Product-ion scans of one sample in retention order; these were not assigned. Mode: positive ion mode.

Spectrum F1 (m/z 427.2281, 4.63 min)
427.232  100%
425.247  53%
425.210  22%
225.105  18%
270.098  17%
171.048  16%
225.745  16%
135.039  16%
369.203  15%
191.032  14%
425.330  14%
311.145  13%
205.103  13%
343.105  13%
259.107  13%
123.083  12%
275.109  12%
421.660  12%
281.227  12%
119.086  12%
218.122  12%
395.208  12%
228.095  11%
303.161  11%
269.137  11%
298.040  11%
417.140  11%
210.084  10%
327.184  10%
239.119  10%
299.199  10%
391.230  10%
265.259  10%
241.034  9%
351.246  9%
377.240  9%

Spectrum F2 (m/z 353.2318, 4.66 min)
353.228  100%
351.211  36%
298.164  13%
237.126  13%
225.102  12%
343.744  12%
299.110  11%
351.174  11%
215.067  11%
109.103  10%
266.034  10%
312.098  10%
108.016  10%
201.016  10%
213.089  10%
249.163  10%
253.122  10%
307.292  10%
317.231  10%
335.178  10%
319.189  9%
165.091  9%
130.101  9%
184.066  9%
339.917  9%
259.803  9%
143.880  9%
272.902  8%
351.266  8%
342.181  8%
197.116  7%
295.038  7%
143.101  7%
166.999  7%
293.245  7%
351.716  7%

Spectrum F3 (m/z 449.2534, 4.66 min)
449.251  100%
447.237  42%
303.182  32%
427.191  25%
302.150  24%
406.160  24%
196.141  24%
308.196  24%
247.144  23%
321.217  23%
395.295  23%
103.050  23%
207.066  23%
231.129  22%
261.152  22%
320.109  21%
335.958  21%
260.149  20%
391.226  20%
414.222  20%
317.220  20%
337.152  19%
272.005  18%
100.973  18%
217.018  18%
333.166  18%
331.167  16%
336.130  16%
344.187  16%
429.325  16%
191.063  16%
221.056  16%
403.033  16%
431.220  16%
447.270  16%
308.228  15%

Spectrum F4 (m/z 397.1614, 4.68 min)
397.160  100%
265.184  51%
268.109  35%
360.263  35%
303.091  29%
246.122  29%
246.312  27%
341.261  27%
173.056  26%
135.039  24%
175.033  24%
283.072  24%
307.201  24%
379.209  24%
84.920  23%
183.102  23%
199.079  23%
245.114  23%
313.178  23%
109.119  23%
213.074  23%
273.191  23%
91.056  22%
261.103  22%
189.128  21%
213.104  21%
395.246  21%
295.215  21%
336.137  21%
377.297  21%
196.178  20%
299.185  20%
379.240  20%
221.053  20%
285.176  20%
361.083  18%

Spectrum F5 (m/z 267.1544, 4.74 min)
267.157  100%
193.154  36%
135.114  34%
137.133  34%
221.160  33%
162.110  30%
211.147  29%
231.127  29%
207.092  27%
259.124  25%
91.056  24%
214.122  23%
161.106  23%
200.811  23%
265.144  23%
147.980  21%
243.063  14%
193.234  7%
260.930  4%

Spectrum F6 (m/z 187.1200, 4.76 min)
115.044  100%
180.035  81%
117.940  67%
185.074  61%
144.959  43%
143.962  31%
157.031  25%

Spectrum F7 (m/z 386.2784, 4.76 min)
386.282  100%
237.178  17%
136.088  16%
182.100  15%
334.239  15%
120.053  15%
178.133  15%
369.280  15%
211.141  14%
105.003  14%
261.105  14%
384.703  13%
211.946  13%
233.198  13%
340.269  13%
243.202  13%
319.664  12%
224.142  12%
325.132  12%
187.122  11%
282.240  11%
173.075  10%
220.229  10%
289.184  10%
329.168  10%
119.058  10%
245.137  10%
246.110  10%
104.047  10%
340.279  9%
207.095  9%
367.252  9%
193.013  8%
293.206  8%
192.076  8%
250.151  8%

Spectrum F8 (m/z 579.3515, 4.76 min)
365.138  100%
577.334  28%
577.204  25%
366.147  21%
281.852  21%
211.063  20%
123.083  20%
312.224  18%
533.224  18%
227.129  18%
463.247  18%
559.321  18%
367.221  17%
507.241  17%
386.117  16%
577.391  16%
233.140  16%
267.146  16%
135.088  16%
327.087  16%
497.263  16%
499.218  16%
144.177  15%
486.313  15%
262.034  15%
478.292  15%
577.073  15%
289.156  15%
565.287  15%
91.052  14%
232.105  14%
375.198  14%
267.114  14%
363.188  14%
166.090  14%
439.205  14%

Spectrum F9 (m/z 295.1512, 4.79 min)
295.155  100%
239.131  71%
293.176  55%
257.248  50%
276.174  43%
193.157  43%
169.125  40%
96.996  36%
155.109  36%
117.888  34%
191.101  34%
114.062  33%
178.974  31%
107.116  30%
173.135  27%
240.293  21%
293.133  20%
87.063  20%
266.243  17%
261.188  13%
209.758  11%

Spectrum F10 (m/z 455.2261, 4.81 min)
455.223  100%
453.271  21%
254.086  13%
381.116  13%
386.027  13%
452.280  12%
144.095  12%
184.179  11%
311.662  11%
400.043  11%
82.871  11%
210.809  11%
245.149  11%
418.886  11%
435.218  11%
151.029  10%
365.097  10%
277.008  10%
146.107  10%
212.141  10%
337.230  10%
261.100  9%
239.126  9%
246.070  9%
208.142  9%
291.188  9%
297.131  9%
302.715  9%
183.157  9%
303.116  9%
239.055  9%
342.197  9%
360.710  9%
436.290  8%
361.035  8%
393.233  8%

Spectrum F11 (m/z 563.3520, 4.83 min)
563.347  100%
561.316  57%
243.053  45%
387.248  40%
293.185  40%
208.061  39%
280.074  37%
333.170  35%
184.066  34%
388.232  34%
561.214  34%
277.184  34%
371.157  32%
377.209  32%
263.126  31%
531.333  31%
153.086  31%
179.024  31%
195.095  31%
167.087  30%
168.073  29%
173.051  28%
315.119  28%
546.311  28%
175.149  28%
262.102  28%
373.209  28%
445.329  28%
399.290  27%
421.943  26%
317.164  25%
392.164  25%
465.271  25%
505.295  25%
506.269  25%
307.149  25%

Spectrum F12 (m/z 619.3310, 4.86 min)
619.331  100%
617.385  30%
457.269  25%
380.199  23%
331.338  22%
261.162  21%
266.152  21%
199.105  21%
290.213  20%
214.177  19%
409.476  19%
589.189  19%
107.081  18%
203.056  18%
491.713  18%
414.226  18%
465.168  18%
311.132  18%
347.089  18%
391.191  18%
240.090  17%
425.158  17%
281.154  16%
434.131  16%
459.295  16%
583.363  16%
291.147  16%
385.230  16%
400.409  16%
429.251  16%
443.210  16%
460.210  16%
297.875  15%
321.203  15%
503.304  15%
549.390  15%

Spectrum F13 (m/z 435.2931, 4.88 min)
255.230  100%
256.235  65%
433.250  57%
221.827  49%
133.099  44%
237.222  44%
365.208  44%
359.082  43%
265.140  42%
357.812  42%
264.133  41%
415.252  41%
250.993  38%
251.207  38%
376.224  38%
189.145  37%
338.748  37%
274.068  37%
432.325  37%
136.119  36%
335.222  36%
401.238  36%
123.041  35%
150.067  35%
223.094  35%
251.169  33%
325.154  33%
293.171  32%
98.057  31%
133.177  31%
245.127  31%
273.244  30%
413.214  30%
417.266  29%
417.238  28%
433.298  28%

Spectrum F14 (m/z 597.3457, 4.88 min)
255.232  100%
256.233  49%
163.060  32%
305.196  22%
595.359  22%
164.961  20%
267.202  19%
426.135  19%
396.230  19%
261.129  18%
594.326  18%
139.112  18%
281.071  18%
548.159  18%
219.210  18%
127.034  17%
149.133  17%
250.186  17%
441.218  17%
90.037  17%
135.115  17%
281.802  17%
358.076  17%
204.056  16%
267.156  16%
594.700  16%
274.246  15%
97.033  14%
111.079  14%
194.959  14%
434.152  14%
177.131  14%
337.145  14%
238.062  14%
287.028  14%
559.348  14%

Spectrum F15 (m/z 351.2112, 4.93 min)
351.216  100%
349.199  47%
348.774  30%
102.074  27%
165.050  26%
276.097  25%
335.193  24%
315.198  23%
329.157  22%
333.155  22%
99.045  20%
277.183  20%
313.206  20%
146.008  18%
303.193  18%
230.153  17%
349.146  15%
317.164  15%
333.184  15%
294.214  14%
315.164  14%
348.930  14%
282.946  14%
349.246  14%
280.007  13%

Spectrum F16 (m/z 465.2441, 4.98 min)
465.243  100%
463.237  51%
387.229  35%
431.246  34%
463.261  30%
225.145  28%
163.113  28%
214.073  27%
218.155  26%
446.309  26%
413.041  25%
417.832  25%
423.506  25%
442.151  25%
167.071  25%
293.185  25%
363.175  25%
463.253  25%
277.171  23%
309.176  23%
314.138  21%
332.375  21%
421.122  21%
130.967  19%
178.793  19%
390.145  19%
213.154  18%
411.146  18%
317.182  17%
422.123  16%
313.334  15%
391.172  15%
321.243  14%
219.757  13%
234.946  12%
289.140  12%

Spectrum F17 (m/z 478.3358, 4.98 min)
274.028  100%
229.158  95%
191.110  91%
171.104  87%
365.147  85%
203.153  84%
237.117  84%
280.267  84%
339.038  82%
335.227  80%
401.286  80%
173.122  78%
365.291  78%
153.093  76%
178.131  76%
217.855  76%
262.080  75%
429.772  75%
475.254  71%
205.121  69%
455.276  69%
362.209  67%
307.164  65%
378.223  65%
441.240  65%
476.294  65%
250.174  64%
281.264  64%
363.281  64%
363.855  64%
377.233  64%
476.254  62%
295.223  60%
367.192  60%
462.323  60%
361.168  58%

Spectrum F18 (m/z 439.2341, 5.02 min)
439.228  100%
437.211  33%
253.157  33%
437.268  32%
436.269  31%
169.102  28%
385.179  28%
171.982  27%
277.207  27%
380.684  26%
149.198  24%
123.074  23%
293.126  23%
263.079  23%
311.191  22%
224.091  21%
401.995  20%
286.910  20%
373.838  19%
299.065  19%
393.193  19%
329.240  18%
341.085  18%
272.202  18%
337.211  18%
432.171  18%
230.256  17%
252.059  17%
328.283  17%
424.231  17%
203.215  17%
263.169  17%
362.242  17%
221.083  16%
367.187  16%
395.173  15%

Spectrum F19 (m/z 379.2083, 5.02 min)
379.213  100%
377.233  54%
370.164  47%
141.098  46%
377.191  44%
267.156  39%
347.226  36%
376.803  36%
321.146  34%
359.222  34%
283.056  33%
317.040  33%
297.144  31%
343.221  30%
223.061  29%
238.188  27%
265.146  27%
223.097  26%
377.089  26%
313.139  26%
227.195  25%
243.100  25%
281.097  25%
335.226  25%
361.231  25%
317.196  23%
331.212  23%
301.027  22%
227.888  17%
345.096  17%
223.874  15%
172.131  7%

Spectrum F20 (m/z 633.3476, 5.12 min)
633.352  100%
631.322  88%
156.952  78%
250.063  71%
270.262  68%
613.692  66%
198.858  64%
338.096  64%
493.264  62%
177.109  61%
414.474  57%
475.259  57%
578.862  57%
149.098  55%
391.214  55%
429.202  55%
228.147  54%
310.125  54%
129.068  53%
234.065  53%
331.193  53%
345.164  53%
425.207  53%
191.112  51%
192.071  51%
618.310  50%
291.272  49%
486.098  49%
281.097  46%
595.297  46%
333.163  45%
393.221  45%
631.396  45%
473.299  43%
573.273  43%
303.269  42%

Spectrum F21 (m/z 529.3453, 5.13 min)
529.346  100%
305.152  28%
464.233  27%
527.319  27%
459.165  25%
473.354  24%
127.052  23%
393.201  23%
527.222  23%
254.035  22%
151.076  22%
297.130  22%
411.299  22%
161.206  21%
219.058  20%
472.347  20%
513.248  20%
416.693  19%
511.365  19%
397.221  19%
134.062  18%
465.267  18%
492.339  18%
331.150  17%
417.290  17%
203.133  17%
233.076  17%
307.149  17%
496.163  17%
526.243  17%
218.163  17%
388.671  17%
431.192  17%
458.074  17%
303.161  16%
330.227  16%

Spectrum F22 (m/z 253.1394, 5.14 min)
253.140  100%
221.091  43%
212.991  41%
195.081  39%
193.126  38%
168.030  36%
251.147  36%
211.133  34%
121.100  33%
195.129  30%
125.099  25%
233.128  23%
151.901  12%

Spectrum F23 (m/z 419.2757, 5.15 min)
417.255  100%
419.278  69%
419.271  65%
403.242  64%
227.144  62%
296.205  60%
270.131  58%
375.213  52%
149.028  51%
331.219  51%
205.061  50%
382.302  49%
339.192  48%
316.123  42%
305.265  41%
334.902  41%
400.262  41%
164.182  39%
247.139  39%
343.944  39%
417.221  39%
400.231  38%
245.121  35%
306.163  34%
385.941  31%
399.229  31%
237.194  26%
401.238  25%
175.031  22%
250.892  20%
243.280  17%
387.221  12%

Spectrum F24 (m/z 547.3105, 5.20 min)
529.299  100%
545.314  87%
198.075  60%
281.281  60%
484.190  60%
227.056  57%
383.271  57%
545.358  57%
124.083  56%
172.115  56%
245.133  56%
217.913  55%
415.237  55%
135.083  54%
261.109  54%
299.123  54%
151.073  53%
529.819  53%
545.761  53%
227.122  52%
373.238  52%
388.220  52%
175.039  51%
278.255  51%
335.233  49%
503.281  49%
369.238  48%
189.120  47%
277.114  47%
164.807  45%
316.292  45%
327.703  43%
401.212  43%
545.729  43%
293.174  42%
111.101  40%

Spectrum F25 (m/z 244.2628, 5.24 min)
244.264  100%
206.145  13%
111.055  11%
196.016  11%
117.023  10%
193.945  10%
182.016  10%
189.109  9%
221.231  7%
135.053  7%
217.038  6%

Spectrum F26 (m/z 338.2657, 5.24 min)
338.266  100%
301.185  37%
177.085  33%
217.097  31%
273.139  31%
209.050  29%
327.177  29%
184.947  28%
142.093  28%
197.115  28%
155.064  26%
165.093  26%
187.029  26%
319.198  25%
179.003  23%
295.075  23%
304.170  18%
336.228  18%
320.187  17%
321.167  9%
268.837  7%

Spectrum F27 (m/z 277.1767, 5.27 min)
277.176  100%
234.187  33%
109.102  29%
82.891  22%
209.162  20%
227.807  20%
261.168  18%
257.080  16%
242.976  14%
87.904  14%

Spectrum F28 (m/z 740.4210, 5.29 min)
737.949  100%
184.074  85%
738.436  73%
738.394  63%
722.207  46%
725.463  45%
432.259  43%
412.758  42%
712.717  42%
679.261  41%
287.160  41%
553.691  39%
579.203  39%
637.404  39%
162.077  38%
580.708  38%
320.227  37%
635.408  37%
689.237  37%
303.193  36%
512.338  36%
582.325  36%
602.360  36%
737.303  36%
269.141  35%
417.264  35%
651.295  35%
171.140  34%
713.190  34%
721.474  34%
737.104  34%
382.216  33%
425.203  33%
725.366  33%
729.892  33%
195.059  32%

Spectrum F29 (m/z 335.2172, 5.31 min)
335.219  100%
333.172  24%
317.299  15%
333.201  13%
223.134  10%
117.131  10%
263.228  9%
332.360  9%
122.072  8%
201.149  8%
279.255  8%
94.095  8%
283.864  8%
293.181  8%
149.967  8%
221.270  8%
183.179  8%
316.290  8%
207.083  7%
289.949  7%
101.056  7%
216.099  7%
333.083  7%
319.191  7%
180.059  7%
102.057  7%
275.909  7%
287.804  7%
299.279  6%
219.211  6%
236.143  6%
288.244  6%

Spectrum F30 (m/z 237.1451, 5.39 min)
237.146  100%
184.093  16%
127.114  14%
188.114  13%
235.165  13%
93.069  12%
145.098  12%
235.128  9%
163.082  8%
222.147  8%
233.894  8%
235.217  8%
163.061  3%
225.912  2%

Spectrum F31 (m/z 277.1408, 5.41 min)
277.142  100%
257.273  17%
128.066  11%
111.921  11%
256.127  11%
125.090  10%
253.008  10%
135.083  10%
255.134  10%
109.101  10%
164.149  10%
269.931  10%
141.013  9%
257.137  8%
91.060  8%
161.141  8%
261.184  8%
239.202  8%
258.259  8%
124.077  7%
149.057  7%
219.123  7%
203.178  7%
210.116  7%
227.258  7%
235.092  7%
211.214  6%
95.078  5%
213.921  5%
130.963  3%

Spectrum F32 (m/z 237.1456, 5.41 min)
237.146  100%
235.124  42%
228.105  35%
209.107  33%
163.069  31%
117.992  30%
135.088  27%
169.169  26%
235.172  26%
219.167  24%
120.081  23%
203.181  19%
91.939  16%
193.154  13%
217.179  9%
219.273  3%

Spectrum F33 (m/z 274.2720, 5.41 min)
256.264  100%
239.255  45%
257.262  44%
212.010  28%
222.188  25%
197.186  24%
95.086  23%
83.907  22%
214.166  22%
238.251  22%
254.222  22%
268.915  22%
123.118  21%
162.123  18%
212.231  18%
219.199  17%
215.236  16%
253.046  16%
134.875  15%
211.205  15%
183.100  11%
97.099  10%
221.148  10%
248.137  9%
248.028  6%

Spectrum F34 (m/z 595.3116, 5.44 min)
593.320  100%
123.086  53%
403.254  50%
478.867  46%
593.365  46%
294.816  45%
337.120  45%
365.139  45%
251.106  44%
577.824  43%
351.176  38%
387.159  38%
269.232  38%
323.230  37%
577.371  37%
261.107  36%
370.245  36%
435.256  36%
307.160  35%
474.292  35%
139.075  34%
326.947  33%
526.166  33%
171.114  32%
579.328  32%
337.084  31%
255.182  30%
337.190  30%
451.148  30%
369.185  29%
575.334  29%
252.123  29%
212.109  28%
270.969  28%
303.234  28%
334.032  27%

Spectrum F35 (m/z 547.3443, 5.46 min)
387.241  100%
452.024  66%
545.341  66%
504.601  57%
370.231  56%
257.189  55%
388.241  55%
455.874  54%
512.338  53%
97.100  49%
339.181  49%
519.114  48%
267.200  46%
385.207  45%
227.129  44%
228.132  44%
281.174  44%
334.207  44%
401.258  44%
432.859  44%
307.097  43%
527.372  43%
253.148  42%
397.146  42%
482.266  41%
379.963  40%
545.217  40%
250.152  39%
369.216  39%
529.347  39%
513.330  38%
267.091  37%
335.219  37%
545.281  37%
471.159  36%
511.374  36%

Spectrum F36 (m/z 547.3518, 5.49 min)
545.342  100%
203.164  55%
419.261  52%
235.144  50%
340.174  50%
461.240  50%
333.206  45%
275.202  44%
321.200  44%
157.163  43%
293.174  43%
261.135  42%
291.194  42%
351.075  42%
480.196  42%
197.096  39%
453.256  39%
217.124  38%
222.845  38%
544.331  38%
248.153  37%
352.266  37%
387.240  37%
521.260  36%
227.126  35%
405.278  35%
460.279  35%
259.101  34%
299.093  34%
310.209  34%
367.149  34%
395.094  34%
527.308  34%
529.403  34%
234.077  32%
243.122  32%

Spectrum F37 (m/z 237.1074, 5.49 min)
235.130  100%
217.112  88%
220.249  86%
224.133  86%
166.072  82%
219.217  80%
134.910  78%
235.095  78%
237.110  76%
131.001  75%
127.081  73%
174.155  71%
211.984  71%
219.067  71%
177.009  67%
155.000  55%
137.091  31%

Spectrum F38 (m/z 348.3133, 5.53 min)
307.013  100%
330.304  100%
329.244  94%
329.323  94%
345.707  92%
95.082  90%
269.089  85%
326.062  85%
201.146  83%
332.306  83%
229.059  79%
327.167  79%
292.180  77%
233.189  75%
340.164  75%
271.051  73%
277.250  71%
183.135  69%
279.159  67%
162.988  65%
345.204  62%
214.055  60%
190.791  56%
226.248  54%
311.933  54%
330.230  52%
333.323  48%
312.288  46%
346.385  44%
332.012  29%
344.842  23%

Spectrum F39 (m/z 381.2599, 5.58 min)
381.261  100%
249.151  27%
197.110  26%
268.798  22%
250.961  21%
106.122  21%
125.054  21%
341.288  20%
147.121  20%
334.304  19%
167.112  18%
221.119  18%
284.807  18%
330.903  18%
379.235  18%
295.161  17%
363.258  17%
340.318  17%
347.200  16%
181.086  16%
279.202  16%
272.042  15%
121.097  15%
358.682  15%
268.162  14%
250.085  14%
311.191  13%
375.958  13%
164.156  13%
334.199  13%
143.017  12%
338.312  12%
349.239  12%
260.769  12%
282.160  12%
323.222  12%

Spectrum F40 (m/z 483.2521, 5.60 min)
483.259  100%
121.097  23%
379.947  23%
227.063  22%
197.021  21%
226.263  20%
437.288  19%
481.313  19%
118.923  19%
349.172  19%
481.298  18%
241.195  18%
275.113  18%
449.302  17%
469.285  17%
295.193  17%
101.026  16%
430.266  16%
383.127  16%
480.397  16%
368.799  15%
221.151  15%
285.167  15%
400.070  14%
453.201  14%
481.357  14%
213.142  14%
279.232  13%
467.278  13%
151.073  13%
133.096  12%
371.180  12%
403.253  12%
337.197  9%
373.157  9%
345.167  7%

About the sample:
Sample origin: Homo sapiens
Acquired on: maXis
Sample: clinical group: healthy; material: skin swab; extract: ethanol-water (1:1); method: electrospray ionization (positive), C18 reverse phase, maXis Impact
Dataset: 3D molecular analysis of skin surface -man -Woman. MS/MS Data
